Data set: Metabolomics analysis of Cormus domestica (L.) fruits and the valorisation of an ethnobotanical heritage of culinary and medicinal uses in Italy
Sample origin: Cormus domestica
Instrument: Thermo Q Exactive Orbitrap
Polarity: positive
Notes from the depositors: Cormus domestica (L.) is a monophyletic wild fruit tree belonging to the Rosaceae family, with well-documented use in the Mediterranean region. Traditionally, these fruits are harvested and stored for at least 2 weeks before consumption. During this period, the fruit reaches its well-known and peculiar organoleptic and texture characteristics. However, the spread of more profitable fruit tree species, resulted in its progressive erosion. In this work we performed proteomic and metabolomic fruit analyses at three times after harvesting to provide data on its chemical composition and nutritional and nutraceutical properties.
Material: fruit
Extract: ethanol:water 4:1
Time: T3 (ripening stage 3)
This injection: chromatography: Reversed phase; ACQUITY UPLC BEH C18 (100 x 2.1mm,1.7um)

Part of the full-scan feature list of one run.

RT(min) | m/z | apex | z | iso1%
0.49 | 465.207 | 2.3e6 | - | -
0.49 | 203.102 | 2.2e6 | - | -
0.49 | 158.081 | 2.1e6 | - | -
0.49 | 263.087 | 2.1e6 | - | -
0.49 | 360.085 | 2.0e6 | - | -
0.49 | 441.123 | 2.0e6 | - | -
0.49 | 260.196 | 2.0e6 | - | -
0.49 | 290.123 | 1.8e6 | - | -
0.49 | 143.081 | 1.7e6 | - | -
0.49 | 238.038 | 1.6e6 | - | -
0.49 | 231.097 | 1.6e6 | - | -
0.49 | 248.112 | 1.6e6 | - | -
0.49 | 114.055 | 1.6e6 | - | -
0.49 | 137.060 | 1.5e6 | - | -
0.49 | 192.123 | 1.5e6 | - | -
0.49 | 232.118 | 1.5e6 | - | -
0.49 | 215.139 | 1.4e6 | - | -
0.49 | 251.076 | 1.4e6 | - | -
0.49 | 95.049 | 1.3e6 | - | -
0.49 | 198.076 | 1.3e6 | - | -
0.49 | 290.134 | 1.2e6 | - | -
0.49 | 388.181 | 1.1e6 | - | -
0.49 | 333.058 | 1.1e6 | - | -
0.50 | 73.028 | 7.8e6 | - | -
0.50 | 177.075 | 7.2e6 | - | -
0.50 | 247.129 | 5.2e6 | - | -
0.50 | 162.076 | 4.6e6 | - | -
0.50 | 178.122 | 4.2e6 | - | -
0.50 | 152.070 | 4.2e6 | - | -
0.50 | 135.065 | 3.8e6 | - | -
0.50 | 175.108 | 3.6e6 | - | -
0.50 | 223.081 | 3.0e6 | - | -
0.50 | 197.102 | 2.6e6 | - | -
0.50 | 132.102 | 2.6e6 | - | -
0.50 | 70.037 | 2.5e6 | - | -
0.50 | 350.144 | 2.3e6 | - | -
0.50 | 189.076 | 2.1e6 | - | -
0.50 | 142.086 | 1.7e6 | - | -
0.50 | 125.060 | 1.6e6 | - | -
0.50 | 368.155 | 1.6e6 | - | -
0.50 | 343.123 | 8.8e5 | - | -
0.50 | 71.049 | 4.1e6 | - | -
0.50 | 82.065 | 3.2e6 | - | -
0.50 | 149.044 | 2.0e6 | - | -
0.50 | 262.128 | 1.9e6 | - | -
0.50 | 116.074 | 1.7e6 | - | -
0.50 | 121.039 | 1.5e6 | - | -
0.50 | 192.050 | 1.1e6 | - | -
0.50 | 177.039 | 1.1e6 | - | -
0.51 | 91.039 | 7.7e6 | - | -
0.51 | 509.147 | 7.7e6 | 1 | 26
0.51 | 113.059 | 7.7e6 | - | -
0.51 | 153.075 | 4.9e6 | - | -
0.51 | 504.192 | 4.2e6 | - | -
0.51 | 228.144 | 4.0e6 | - | -
0.51 | 291.083 | 3.6e6 | - | -
0.51 | 189.123 | 3.4e6 | - | -
0.51 | 284.098 | 3.0e6 | - | -
0.51 | 225.015 | 2.9e6 | - | -
0.51 | 195.065 | 2.4e6 | - | -
0.51 | 143.070 | 2.3e6 | - | -
0.51 | 195.005 | 2.1e6 | - | -
0.51 | 292.091 | 2.1e6 | - | -
0.51 | 71.013 | 2.0e6 | - | -
0.51 | 207.086 | 1.8e6 | - | -
0.51 | 321.117 | 1.6e6 | - | -
0.51 | 245.076 | 1.6e6 | - | -
0.51 | 291.047 | 1.5e6 | - | -
0.51 | 191.091 | 1.5e6 | - | -
0.51 | 671.199 | 1.4e6 | - | -
0.51 | 337.075 | 1.4e6 | - | -
0.51 | 113.000 | 1.3e6 | - | -
0.51 | 211.144 | 1.3e6 | - | -
0.51 | 689.210 | 1.1e6 | - | -
0.51 | 197.081 | 9.2e5 | - | -
0.51 | 527.158 | 7.1e6 | 1 | 23
0.51 | 113.034 | 5.1e6 | - | -
0.51 | 200.113 | 4.9e6 | - | -
0.51 | 300.165 | 4.1e6 | - | -
0.51 | 195.086 | 2.1e6 | - | -
0.51 | 202.071 | 2.1e6 | - | -
0.51 | 274.092 | 1.7e6 | - | -
0.51 | 200.101 | 1.3e6 | - | -
0.51 | 481.116 | 1.2e6 | - | -
0.51 | 221.065 | 9.9e5 | - | -
0.52 | 72.081 | 7.7e6 | - | -
0.52 | 385.131 | 6.6e6 | - | -
0.52 | 157.049 | 6.5e6 | - | -
0.52 | 125.023 | 6.1e6 | - | -
0.52 | 280.139 | 5.6e6 | - | -
0.52 | 522.202 | 3.6e6 | - | -
0.52 | 131.034 | 2.9e6 | - | -
0.52 | 291.069 | 2.5e6 | - | -
0.52 | 244.079 | 2.3e6 | - | -
0.52 | 246.144 | 2.3e6 | - | -
0.52 | 317.084 | 2.2e6 | - | -
0.52 | 131.010 | 2.2e6 | - | -
0.52 | 173.081 | 2.1e6 | - | -
0.52 | 707.220 | 1.5e6 | - | -
0.52 | 155.070 | 1.5e6 | - | -
0.52 | 119.034 | 1.2e6 | - | -
0.52 | 287.073 | 1.2e6 | - | -
0.52 | 83.013 | 9.5e5 | - | -
0.52 | 206.066 | 8.6e5 | - | -
0.53 | 275.073 | 6.0e6 | - | -
0.53 | 305.085 | 3.0e6 | - | -
0.53 | 105.054 | 2.5e6 | - | -
0.53 | 141.018 | 2.0e6 | - | -
0.53 | 155.034 | 1.9e6 | - | -
0.53 | 349.110 | 1.8e6 | - | -
0.53 | 121.065 | 1.6e6 | - | -
0.53 | 228.107 | 1.1e6 | - | -
0.53 | 345.079 | 1.1e6 | - | -
0.53 | 245.027 | 1.1e6 | - | -
0.53 | 407.065 | 9.9e5 | - | -
0.53 | 385.092 | 9.8e5 | - | -
0.53 | 290.076 | 5.8e6 | 2 | 18
0.53 | 414.045 | 1.4e6 | - | -
0.53 | 405.050 | 1.2e6 | - | -
0.53 | 228.084 | 1.1e6 | - | -
0.54 | 200.044 | 1.4e6 | - | -
0.54 | 296.058 | 1.3e6 | - | -
0.54 | 397.095 | 1.3e6 | - | -
0.54 | 230.990 | 4.9e6 | - | -
0.54 | 335.094 | 4.2e6 | 1 | 17
0.54 | 395.079 | 3.6e6 | - | -
0.54 | 212.112 | 2.8e6 | - | -
0.54 | 395.116 | 1.9e6 | - | -
0.54 | 189.073 | 1.9e6 | - | -
0.54 | 267.055 | 1.6e6 | - | -
0.54 | 89.060 | 1.6e6 | - | -
0.54 | 245.063 | 1.5e6 | - | -
0.54 | 426.009 | 1.2e6 | - | -
0.54 | 324.014 | 1.0e6 | - | -
0.55 | 219.083 | 3.0e6 | - | -
0.55 | 172.984 | 2.4e6 | - | -
0.55 | 368.003 | 1.8e6 | - | -
0.55 | 245.128 | 1.2e6 | - | -
0.55 | 231.047 | 1.2e6 | - | -
0.55 | 369.011 | 1.1e6 | - | -
0.55 | 377.005 | 1.1e6 | - | -
0.55 | 231.026 | 1.0e6 | - | -
0.55 | 339.050 | 8.8e5 | - | -
0.55 | 359.008 | 1.1e6 | - | -
0.56 | 187.057 | 2.1e6 | - | -
0.56 | 256.139 | 1.3e6 | - | -
0.56 | 330.139 | 3.0e6 | - | -
0.56 | 177.023 | 2.1e6 | - | -
0.56 | 256.102 | 1.6e6 | - | -
0.56 | 344.155 | 1.2e6 | - | -
0.56 | 196.081 | 1.1e6 | - | -
0.57 | 340.124 | 8.4e5 | - | -
0.57 | 152.055 | 5.4e6 | - | -
0.57 | 135.029 | 3.8e6 | - | -
0.57 | 322.970 | 3.0e6 | - | -
0.57 | 244.034 | 1.5e6 | - | -
0.57 | 446.988 | 1.1e6 | - | -
0.57 | 209.102 | 1.1e6 | - | -
0.57 | 189.076 | 1.0e6 | - | -
0.57 | 117.018 | 9.6e5 | - | -
0.57 | 99.007 | 9.5e5 | - | -
0.58 | 154.002 | 4.6e6 | - | -
0.58 | 293.008 | 3.2e6 | - | -
0.58 | 238.092 | 3.2e6 | - | -
0.58 | 312.967 | 2.3e6 | - | -
0.58 | 291.019 | 1.6e6 | - | -
0.58 | 176.128 | 9.5e5 | - | -
0.58 | 332.960 | 9.3e5 | - | -
0.58 | 321.961 | 5.8e6 | - | -
0.58 | 306.997 | 2.4e6 | - | -
0.58 | 240.144 | 2.2e6 | - | -
0.58 | 221.013 | 2.1e6 | - | -
0.58 | 277.972 | 1.7e6 | - | -
0.58 | 324.970 | 1.6e6 | - | -
0.58 | 152.047 | 1.6e6 | - | -
0.58 | 344.993 | 1.2e6 | - | -
0.58 | 300.129 | 9.7e5 | - | -
0.59 | 130.050 | 5.4e6 | - | -
0.59 | 330.963 | 1.6e6 | - | -
0.59 | 379.967 | 1.0e6 | - | -
0.59 | 328.160 | 9.1e5 | - | -
0.59 | 329.964 | 8.9e5 | - | -
0.59 | 222.112 | 8.4e5 | - | -
0.59 | 182.081 | 4.7e6 | - | -
0.59 | 238.128 | 4.2e6 | 1 | 10
0.60 | 310.149 | 1.3e6 | - | -
0.60 | 183.005 | 1.3e6 | - | -
0.60 | 234.953 | 1.2e6 | - | -
0.60 | 233.945 | 1.0e6 | - | -
0.60 | 136.076 | 9.6e5 | - | -
0.61 | 218.981 | 1.7e6 | - | -
0.61 | 130.097 | 1.4e6 | - | -
0.62 | 201.037 | 1.4e6 | - | -
0.64 | 377.069 | 9.3e5 | - | -
0.65 | 163.123 | 9.4e5 | - | -
0.66 | 123.047 | 1.8e6 | - | -
0.66 | 265.023 | 1.5e6 | - | -
0.67 | 257.247 | 1.1e6 | - | -
0.68 | 222.061 | 6.3e6 | 1 | 12
0.68 | 169.013 | 1.5e6 | - | -
0.68 | 227.016 | 6.9e6 | 1 | 9
0.68 | 250.092 | 8.4e5 | - | -
0.69 | 193.034 | 6.3e6 | - | -
0.69 | 291.951 | 1.5e6 | - | -
0.70 | 407.043 | 4.3e6 | 1 | 14
0.70 | 241.154 | 2.9e6 | 1 | 15
0.70 | 247.129 | 1.4e6 | - | -
0.70 | 206.026 | 1.2e6 | - | -
0.70 | 111.008 | 6.1e6 | 1 | 5
0.70 | 275.074 | 5.7e6 | 1 | 10
0.70 | 157.013 | 4.3e6 | 1 | 11
0.70 | 437.972 | 1.7e6 | 1 | 43
0.70 | 171.029 | 1.3e6 | - | -
0.71 | 212.008 | 1.6e6 | - | -
0.71 | 170.081 | 6.9e6 | 1 | 9
0.71 | 276.987 | 1.3e6 | - | -
0.71 | 189.123 | 1.1e6 | - | -
0.71 | 228.084 | 1.1e6 | - | -
0.72 | 338.181 | 6.1e6 | 1 | 17
0.72 | 273.021 | 4.4e6 | 1 | 11
0.72 | 319.100 | 3.4e6 | 1 | 11
0.72 | 268.066 | 2.6e6 | - | -
0.72 | 121.039 | 1.2e6 | - | -
0.75 | 210.037 | 2.2e6 | - | -
0.75 | 187.008 | 1.4e6 | - | -
0.76 | 115.039 | 8.4e6 | - | -
0.76 | 283.263 | 1.7e6 | - | -
0.77 | 231.084 | 3.8e6 | 1 | 10
0.78 | 113.060 | 2.7e6 | - | -
0.79 | 261.094 | 1.7e6 | - | -
0.80 | 115.039 | 7.6e6 | - | -
0.81 | 139.039 | 1.4e6 | - | -
0.84 | 182.029 | 1.0e6 | - | -
0.86 | 157.083 | 1.6e6 | - | -
0.87 | 180.102 | 5.3e6 | 1 | 11
0.87 | 117.091 | 1.1e6 | - | -
0.88 | 188.055 | 2.3e6 | - | -
0.88 | 170.045 | 1.7e6 | - | -
0.89 | 280.995 | 1.7e6 | - | -
0.91 | 152.070 | 2.6e6 | - | -
0.91 | 113.060 | 2.6e6 | - | -
0.91 | 136.062 | 1.4e6 | - | -
0.92 | 166.071 | 2.1e6 | - | -
0.93 | 115.039 | 6.3e6 | - | -
0.93 | 149.044 | 2.2e6 | - | -
0.93 | 232.997 | 1.0e6 | - | -
0.95 | 317.084 | 2.0e6 | 1 | 11
0.96 | 301.089 | 2.0e6 | 1 | 12
1.00 | 113.057 | 2.3e6 | - | -
1.01 | 168.088 | 8.4e5 | - | -
1.04 | 175.028 | 2.1e6 | - | -
1.04 | 191.000 | 1.6e6 | - | -
1.04 | 229.068 | 9.1e5 | - | -
1.05 | 289.089 | 3.0e6 | 1 | 10
1.05 | 284.134 | 8.7e5 | - | -
1.06 | 133.105 | 6.3e6 | 1 | 3
1.09 | 130.965 | 9.1e5 | - | -
1.13 | 293.123 | 2.8e6 | 1 | 13
1.13 | 607.221 | 2.2e6 | 1 | 24
1.13 | 113.060 | 4.7e6 | 1 | 6
1.13 | 331.079 | 1.8e6 | 1 | 15
1.14 | 124.076 | 1.4e6 | - | -
1.15 | 152.070 | 3.7e6 | - | -
1.17 | 152.070 | 4.5e6 | 1 | 8
1.17 | 120.981 | 1.7e6 | - | -
1.21 | 153.052 | 1.3e6 | - | -
1.27 | 203.139 | 9.6e5 | - | -
1.27 | 202.107 | 2.0e6 | - | -
1.27 | 130.965 | 8.4e5 | - | -
1.29 | 325.089 | 1.5e6 | - | -
1.30 | 298.186 | 9.3e5 | - | -
1.31 | 169.047 | 4.1e6 | 1 | 7
1.34 | 189.123 | 8.8e5 | 1 | 21
1.35 | 120.981 | 1.9e6 | - | -
1.37 | 399.126 | 8.4e5 | - | -
1.38 | 173.078 | 1.7e6 | - | -
1.40 | 274.061 | 1.6e6 | - | -
1.42 | 215.055 | 6.3e6 | 1 | 9
1.42 | 268.103 | 5.6e6 | 1 | 12
1.42 | 233.065 | 4.9e6 | - | -
1.42 | 255.232 | 1.8e6 | - | -
1.42 | 263.076 | 8.7e5 | - | -
1.42 | 159.113 | 9.9e5 | - | -
1.43 | 251.076 | 1.3e6 | - | -
1.44 | 118.942 | 8.4e5 | - | -
1.51 | 102.970 | 3.7e6 | - | -
1.51 | 120.981 | 1.9e6 | - | -
1.52 | 139.039 | 1.6e6 | - | -
1.52 | 172.992 | 1.9e6 | - | -
1.53 | 323.074 | 9.5e5 | - | -
1.60 | 87.080 | 2.5e6 | 1 | 7
1.60 | 120.981 | 1.9e6 | - | -
1.63 | 201.109 | 1.1e6 | - | -
1.63 | 143.034 | 3.0e6 | - | -
1.63 | 120.981 | 2.0e6 | - | -
1.67 | 232.118 | 8.5e5 | - | -
1.70 | 120.981 | 2.2e6 | - | -
1.72 | 262.165 | 1.1e6 | 1 | 14
1.73 | 144.997 | 1.5e6 | - | -
1.76 | 159.013 | 3.8e6 | - | -
1.78 | 244.202 | 1.8e6 | 1 | 16
1.82 | 120.981 | 1.9e6 | - | -
1.86 | 183.063 | 7.5e6 | 1 | 8
1.86 | 206.045 | 2.1e6 | 1 | 9
1.86 | 271.263 | 1.3e6 | 1 | 21
1.86 | 161.081 | 9.2e5 | - | -
1.87 | 143.070 | 1.1e6 | - | -
1.88 | 125.060 | 2.3e6 | 1 | 8
1.88 | 120.981 | 2.1e6 | - | -
1.91 | 136.112 | 3.2e6 | 1 | 10
1.93 | 120.081 | 8.4e6 | 1 | 9
1.97 | 121.007 | 1.1e6 | - | -
1.98 | 329.120 | 9.1e5 | - | -
1.99 | 225.073 | 1.5e6 | 1 | 12
2.00 | 220.118 | 9.1e5 | - | -
2.02 | 138.091 | 7.8e6 | 1 | 10
2.05 | 150.969 | 2.9e6 | - | -
2.05 | 120.981 | 2.1e6 | - | -
2.05 | 161.969 | 1.3e6 | - | -
2.05 | 139.018 | 8.6e5 | - | -
2.07 | 102.970 | 4.0e6 | - | -
2.13 | 177.956 | 9.2e5 | - | -
2.18 | 141.958 | 4.1e6 | - | -
2.18 | 149.961 | 2.8e6 | - | -
2.18 | 172.977 | 2.1e6 | - | -
2.18 | 121.966 | 1.3e6 | - | -
2.18 | 130.965 | 1.1e6 | - | -
2.19 | 148.976 | 1.2e6 | - | -
2.19 | 134.060 | 1.2e6 | - | -
2.23 | 159.969 | 1.9e6 | - | -
2.23 | 111.023 | 1.6e6 | - | -
2.25 | 102.970 | 3.9e6 | - | -
2.29 | 113.964 | 1.5e6 | - | -
2.30 | 127.075 | 1.0e6 | - | -
2.30 | 116.972 | 8.8e5 | - | -
2.30 | 311.074 | 2.2e6 | 1 | 15
2.31 | 120.981 | 1.7e6 | - | -
2.36 | 116.986 | 4.5e6 | - | -
2.36 | 183.062 | 8.5e5 | - | -
2.38 | 120.981 | 1.8e6 | - | -
2.38 | 80.049 | 8.6e5 | - | -
2.46 | 116.986 | 4.7e6 | - | -
2.46 | 137.060 | 3.0e6 | 1 | 8
2.46 | 339.105 | 3.3e6 | 1 | 16
2.49 | 102.970 | 3.6e6 | - | -
2.50 | 323.074 | 1.1e6 | 1 | 15
2.50 | 185.042 | 8.2e6 | - | -
2.54 | 116.986 | 5.4e6 | - | -
2.54 | 102.970 | 3.4e6 | - | -
2.54 | 355.100 | 1.3e6 | 1 | 16
2.54 | 183.099 | 8.4e5 | - | -
2.58 | 116.986 | 5.7e6 | - | -
2.58 | 102.970 | 3.4e6 | - | -
2.58 | 181.987 | 1.5e6 | - | -
2.58 | 160.960 | 1.1e6 | - | -
2.61 | 116.986 | 5.8e6 | - | -
2.61 | 178.122 | 1.5e6 | 1 | 14
2.63 | 222.149 | 2.3e6 | 1 | 14
2.64 | 119.019 | 2.0e6 | - | -
2.64 | 220.118 | 5.0e6 | 1 | 10
2.64 | 242.100 | 1.8e6 | 1 | 10
2.65 | 353.084 | 3.6e6 | 1 | 16
2.65 | 169.049 | 2.7e6 | 1 | 8
2.65 | 348.129 | 1.5e6 | 1 | 17
2.66 | 104.963 | 2.3e6 | - | -
2.66 | 140.068 | 1.7e6 | - | -
2.66 | 122.974 | 8.3e5 | - | -
2.67 | 116.986 | 6.1e6 | - | -
2.71 | 139.075 | 9.1e5 | - | -
2.73 | 116.986 | 6.4e6 | - | -
2.73 | 111.044 | 6.4e6 | 1 | 7
2.75 | 323.110 | 2.2e6 | 1 | 16
2.77 | 116.986 | 6.6e6 | 1 | 2
2.77 | 211.094 | 2.6e6 | 1 | 10
2.79 | 231.084 | 1.3e6 | - | -
2.81 | 120.981 | 9.5e5 | - | -
2.82 | 217.104 | 3.6e6 | 1 | 7
2.82 | 195.123 | 1.9e6 | - | -
2.82 | 243.120 | 1.2e6 | - | -
2.82 | 240.180 | 9.3e5 | - | -
2.83 | 234.170 | 8.8e5 | - | -
2.83 | 375.068 | 4.3e6 | 1 | 19
2.83 | 370.113 | 2.4e6 | 1 | 18
2.83 | 193.071 | 1.5e6 | - | -
2.83 | 179.034 | 9.8e5 | - | -
2.84 | 372.129 | 2.5e6 | 1 | 18
2.84 | 172.978 | 1.5e6 | - | -
2.85 | 194.117 | 2.3e6 | - | -
2.85 | 138.091 | 9.5e5 | - | -
2.87 | 318.155 | 1.7e6 | 1 | 20
2.87 | 136.112 | 2.6e6 | 1 | 10
2.89 | 183.099 | 4.1e6 | 1 | 8
2.89 | 143.107 | 1.7e6 | - | -
2.89 | 206.175 | 8.4e5 | - | -
2.89 | 161.117 | 9.8e5 | - | -
2.90 | 216.123 | 2.3e6 | 1 | 12
2.90 | 143.034 | 2.2e6 | - | -
2.91 | 226.547 | 9.9e5 | 2 | 23
2.92 | 731.179 | 7.6e6 | 1 | 35
2.92 | 135.044 | 4.8e6 | 1 | 9
